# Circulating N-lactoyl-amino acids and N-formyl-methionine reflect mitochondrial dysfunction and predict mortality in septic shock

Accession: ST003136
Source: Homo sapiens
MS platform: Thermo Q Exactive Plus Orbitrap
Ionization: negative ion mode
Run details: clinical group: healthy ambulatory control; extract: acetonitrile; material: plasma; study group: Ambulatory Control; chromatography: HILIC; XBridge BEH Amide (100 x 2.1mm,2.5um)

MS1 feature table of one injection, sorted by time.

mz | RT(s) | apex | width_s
182.057 | 309 | 1.8e5 | 7
552.192 | 309 | 1.6e5 | 15
234.062 | 309 | 1.3e5 | 9
113.993 | 309 | 1.2e5 | 8
99.009 | 310 | 7.6e5 | 13
122.045 | 310 | 7.5e5 | 12
76.040 | 310 | 7.4e5 | 10
117.019 | 310 | 7.3e5 | 8
97.030 | 310 | 6.9e5 | 10
115.040 | 310 | 6.4e5 | 12
225.062 | 310 | 6.3e5 | 10
364.136 | 310 | 5.3e5 | 10
102.046 | 310 | 5.0e5 | 10
231.082 | 310 | 4.9e5 | 12
159.077 | 310 | 4.9e5 | 6
120.057 | 310 | 4.7e5 | 12
112.017 | 310 | 4.5e5 | 12
77.016 | 310 | 4.2e5 | 13
275.108 | 310 | 4.2e5 | 12
107.035 | 310 | 4.1e5 | 10
99.045 | 310 | 4.0e5 | 10
152.056 | 310 | 3.7e5 | 7
94.039 | 310 | 3.6e5 | 12
197.082 | 310 | 3.6e5 | 7
104.062 | 310 | 2.7e5 | 12
153.059 | 310 | 2.4e5 | 7
327.101 | 310 | 2.3e5 | 13
169.070 | 310 | 2.2e5 | 12
387.122 | 310 | 2.0e5 | 5
401.076 | 310 | 1.9e5 | 12
270.092 | 310 | 1.8e5 | 10
202.120 | 310 | 1.8e5 | 6
114.992 | 310 | 1.8e5 | 10
237.072 | 310 | 1.8e5 | 7
120.045 | 310 | 1.8e5 | 12
293.176 | 310 | 1.7e5 | 17
91.004 | 310 | 1.6e5 | 14
91.059 | 310 | 1.6e5 | 8
107.042 | 310 | 1.5e5 | 8
76.028 | 310 | 1.4e5 | 9
130.041 | 310 | 1.3e5 | 13
235.020 | 310 | 1.3e5 | 6
153.017 | 311 | 6.7e5 | 13
439.161 | 311 | 5.0e5 | 5
370.156 | 311 | 4.3e5 | 12
261.059 | 311 | 3.9e5 | 12
282.084 | 311 | 3.7e5 | 6
81.035 | 311 | 3.4e5 | 10
127.001 | 311 | 3.4e5 | 12
407.096 | 311 | 3.3e5 | 12
217.037 | 311 | 3.2e5 | 17
321.080 | 311 | 2.8e5 | 14
335.129 | 311 | 2.8e5 | 9
319.663 | 311 | 2.5e5 | 5
378.140 | 311 | 2.5e5 | 14
201.038 | 311 | 2.3e5 | 9
183.061 | 311 | 2.1e5 | 10
86.052 | 311 | 2.1e5 | 10
99.028 | 311 | 1.9e5 | 9
207.051 | 311 | 1.9e5 | 13
171.041 | 311 | 1.8e5 | 6
277.087 | 311 | 1.8e5 | 13
204.051 | 311 | 1.7e5 | 9
205.052 | 311 | 1.6e5 | 14
381.150 | 311 | 1.6e5 | 15
310.658 | 311 | 1.6e5 | 10
186.077 | 311 | 1.5e5 | 14
565.229 | 311 | 1.5e5 | 9
558.210 | 311 | 1.5e5 | 8
96.009 | 311 | 1.4e5 | 99
116.026 | 311 | 1.2e5 | 10
553.189 | 312 | 6.3e5 | 14
303.114 | 312 | 4.8e5 | 6
559.209 | 312 | 4.1e5 | 14
282.120 | 312 | 3.9e5 | 3
215.068 | 312 | 3.9e5 | 3
130.051 | 312 | 3.6e5 | 7
134.978 | 312 | 2.7e5 | 5
181.029 | 312 | 2.5e5 | 5
316.097 | 312 | 1.6e5 | 7
171.027 | 312 | 1.4e5 | 15
115.003 | 312 | 9.3e4 | 14
317.046 | 312 | 8.5e4 | 9
117.031 | 314 | 5.1e5 | 3
162.041 | 314 | 2.1e5 | 12
118.051 | 314 | 1.5e5 | 9
161.009 | 314 | 1.4e5 | 19
499.131 | 315 | 2.8e5 | 5
125.036 | 315 | 2.0e5 | 6
159.041 | 315 | 2.0e5 | 5
283.030 | 315 | 1.0e5 | 8
143.108 | 315 | 9.3e4 | 14
278.071 | 316 | 8.4e5 | 5
267.110 | 316 | 8.2e5 | 5
145.014 | 316 | 8.2e5 | 7
167.027 | 316 | 8.0e5 | 6
96.021 | 316 | 7.2e5 | 7
353.105 | 316 | 6.2e5 | 4
183.029 | 316 | 4.8e5 | 6
158.082 | 316 | 3.3e5 | 6
172.025 | 316 | 2.4e5 | 4
160.089 | 316 | 2.1e5 | 4
184.036 | 316 | 1.9e5 | 4
174.041 | 316 | 1.8e5 | 9
379.069 | 316 | 1.6e5 | 9
234.976 | 316 | 1.3e5 | 11
199.007 | 316 | 1.3e5 | 7
225.088 | 316 | 1.2e5 | 6
156.001 | 316 | 7.4e4 | 12
266.946 | 317 | 7.7e5 | 5
245.043 | 317 | 5.1e5 | 6
278.981 | 317 | 3.3e5 | 6
167.010 | 317 | 2.5e5 | 6
83.764 | 317 | 1.9e5 | 5
112.999 | 317 | 1.4e5 | 7
92.026 | 317 | 1.1e5 | 34
106.041 | 317 | 7.2e4 | 12
123.008 | 317 | 5.7e4 | 11
124.012 | 317 | 5.6e4 | 5
167.093 | 318 | 4.9e5 | 6
525.060 | 318 | 3.3e5 | 5
377.095 | 318 | 3.2e5 | 5
166.947 | 318 | 3.1e5 | 6
373.006 | 318 | 2.3e5 | 7
187.098 | 318 | 2.2e5 | 5
181.001 | 318 | 2.0e5 | 5
166.950 | 318 | 1.9e5 | 5
166.997 | 318 | 1.9e5 | 7
88.988 | 318 | 1.2e5 | 5
94.005 | 318 | 7.1e4 | 7
159.066 | 318 | 5.7e4 | 7
96.970 | 318 | 5.0e4 | 6
322.083 | 319 | 8.4e5 | 5
144.030 | 319 | 7.2e5 | 5
279.053 | 319 | 7.0e5 | 5
359.110 | 319 | 6.5e5 | 5
328.104 | 319 | 6.4e5 | 5
189.003 | 319 | 5.1e5 | 8
359.048 | 319 | 4.3e5 | 5
211.028 | 319 | 3.4e5 | 9
419.068 | 319 | 2.0e5 | 4
294.066 | 319 | 1.9e5 | 5
194.906 | 319 | 1.7e5 | 6
117.929 | 319 | 1.6e5 | 22
397.116 | 319 | 1.6e5 | 6
425.088 | 319 | 1.5e5 | 4
403.137 | 319 | 1.1e5 | 5
126.905 | 319 | 7.2e4 | 13
236.971 | 319 | 6.4e4 | 8
125.900 | 319 | 6.0e4 | 7
135.971 | 319 | 3.9e4 | 5
102.038 | 319 | 3.7e4 | 8
315.094 | 321 | 7.3e5 | 6
160.062 | 321 | 5.7e5 | 4
271.006 | 321 | 4.7e5 | 4
224.980 | 321 | 1.9e5 | 4
209.030 | 321 | 1.7e5 | 6
193.035 | 321 | 1.4e5 | 22
345.104 | 321 | 8.1e4 | 5
171.139 | 321 | 6.3e4 | 10
115.015 | 321 | 4.4e4 | 8
379.146 | 322 | 7.4e5 | 5
372.130 | 322 | 5.4e5 | 5
88.041 | 322 | 4.8e5 | 6
366.109 | 322 | 4.0e5 | 5
157.062 | 322 | 3.9e5 | 5
264.998 | 322 | 1.7e5 | 7
195.051 | 322 | 1.5e5 | 7
253.093 | 322 | 1.2e5 | 7
313.114 | 322 | 7.4e4 | 7
317.053 | 323 | 1.0e5 | 10
146.082 | 323 | 9.0e4 | 7
302.954 | 323 | 8.9e4 | 4
138.020 | 323 | 5.9e4 | 12
141.067 | 324 | 2.9e5 | 5
334.839 | 324 | 1.4e5 | 4
183.060 | 324 | 6.7e4 | 8
278.929 | 324 | 6.1e4 | 5
191.056 | 326 | 4.9e5 | 6
337.055 | 327 | 6.7e5 | 5
343.075 | 327 | 6.0e5 | 5
238.093 | 327 | 3.1e5 | 5
187.001 | 327 | 2.9e5 | 8
190.011 | 327 | 2.9e5 | 7
156.978 | 327 | 2.7e5 | 8
200.033 | 327 | 2.6e5 | 6
244.114 | 327 | 2.2e5 | 6
277.033 | 327 | 2.1e5 | 8
233.007 | 327 | 1.9e5 | 7
435.032 | 327 | 1.3e5 | 6
127.051 | 327 | 1.1e5 | 5
217.012 | 327 | 1.0e5 | 6
283.053 | 327 | 1.0e5 | 6
441.052 | 327 | 8.2e4 | 6
336.971 | 328 | 6.4e5 | 12
157.013 | 328 | 4.6e5 | 10
238.994 | 328 | 4.1e5 | 12
338.929 | 328 | 3.6e5 | 10
648.853 | 328 | 3.2e5 | 12
143.970 | 328 | 2.1e5 | 13
